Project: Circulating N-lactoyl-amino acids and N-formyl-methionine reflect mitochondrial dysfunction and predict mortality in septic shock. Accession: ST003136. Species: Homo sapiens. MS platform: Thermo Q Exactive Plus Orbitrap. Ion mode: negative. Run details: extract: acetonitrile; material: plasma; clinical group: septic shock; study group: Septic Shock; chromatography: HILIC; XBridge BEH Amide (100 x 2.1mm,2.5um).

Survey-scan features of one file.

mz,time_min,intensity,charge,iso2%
115.040,3.77,6.8e5,-,-
322.093,3.77,6.0e5,-,-
199.805,3.77,3.8e5,-,-
164.836,3.77,3.7e5,-,-
158.046,3.77,3.2e5,-,-
305.055,3.77,2.4e5,-,-
187.061,3.77,2.4e5,-,-
182.950,3.77,2.3e5,-,-
284.991,3.77,1.9e5,-,-
243.160,3.77,1.6e5,-,-
201.058,3.77,1.3e5,-,-
134.865,3.77,9.4e4,-,-
171.103,3.77,8.9e4,-,-
88.041,3.77,8.9e4,-,-
171.066,3.77,8.0e4,-,-
113.061,3.77,7.2e4,-,-
193.087,3.79,9.1e5,-,-
230.023,3.79,9.1e5,-,-
128.047,3.79,8.5e5,-,-
274.003,3.79,6.0e5,-,-
236.103,3.79,3.0e5,-,-
232.020,3.79,2.8e5,-,-
232.088,3.79,2.2e5,-,-
345.155,3.79,2.1e5,-,-
359.135,3.79,2.1e5,-,-
164.023,3.79,2.0e5,-,-
151.040,3.79,1.9e5,-,-
266.104,3.79,1.7e5,-,-
134.074,3.79,1.6e5,-,-
112.015,3.79,1.5e5,-,-
235.073,3.79,1.5e5,-,-
99.020,3.79,1.3e5,-,-
157.051,3.79,1.0e5,-,-
337.058,3.79,6.2e4,-,-
232.976,3.81,4.4e5,-,-
401.145,3.81,3.7e5,-,-
96.960,3.81,3.7e5,-,-
289.039,3.81,2.9e5,-,-
157.027,3.81,2.3e5,-,-
212.075,3.81,2.2e5,-,-
305.034,3.81,2.1e5,-,-
465.107,3.81,1.8e5,-,-
172.991,3.81,1.8e5,-,-
259.013,3.81,1.3e5,-,-
136.040,3.81,1.2e5,-,-
72.009,3.81,1.2e5,-,-
110.036,3.81,1.2e5,-,-
295.807,3.81,1.1e5,-,-
199.170,3.81,6.4e4,-,-
273.092,3.83,4.0e5,-,-
224.028,3.83,3.7e5,-,-
297.080,3.83,3.6e5,-,-
312.073,3.83,3.3e5,-,-
293.103,3.83,2.0e5,-,-
145.087,3.83,1.8e5,-,-
303.002,3.83,1.6e5,-,-
532.093,3.83,1.6e5,-,-
116.973,3.83,1.5e5,-,-
251.095,3.83,1.5e5,-,-
495.223,3.83,1.3e5,-,-
413.065,3.83,1.3e5,-,-
159.024,3.83,1.1e5,-,-
312.909,3.83,1.0e5,-,-
204.088,3.83,9.5e4,-,-
220.887,3.83,9.1e4,-,-
123.045,3.83,8.7e4,-,-
272.104,3.85,8.4e5,1,-
208.935,3.85,6.2e5,-,-
464.302,3.85,6.0e5,1,-
181.072,3.85,5.2e5,-,-
327.091,3.85,4.2e5,1,104
108.902,3.85,3.7e5,-,-
121.051,3.85,3.3e5,-,-
100.023,3.85,2.7e5,-,-
210.932,3.85,2.4e5,-,-
319.140,3.85,2.3e5,-,-
137.892,3.85,2.3e5,-,-
229.119,3.85,2.1e5,-,-
115.015,3.85,1.8e5,-,-
242.044,3.85,1.6e5,-,-
443.192,3.85,1.2e5,-,-
144.013,3.85,1.0e5,-,-
166.836,3.85,9.9e4,-,-
118.969,3.85,6.8e4,-,-
135.895,3.87,7.6e5,-,-
341.070,3.87,6.1e5,1,-
372.049,3.87,5.8e5,-,-
267.124,3.87,5.8e5,-,-
456.134,3.87,5.3e5,-,-
116.929,3.87,5.3e5,-,-
315.042,3.87,5.2e5,1,-
354.102,3.87,4.7e5,1,-
194.906,3.87,3.9e5,-,-
220.971,3.87,3.2e5,-,-
132.900,3.87,3.1e5,-,-
509.276,3.87,2.9e5,-,-
221.082,3.87,2.6e5,-,-
296.063,3.87,2.6e5,-,-
160.936,3.87,2.1e5,-,-
164.840,3.87,2.0e5,-,-
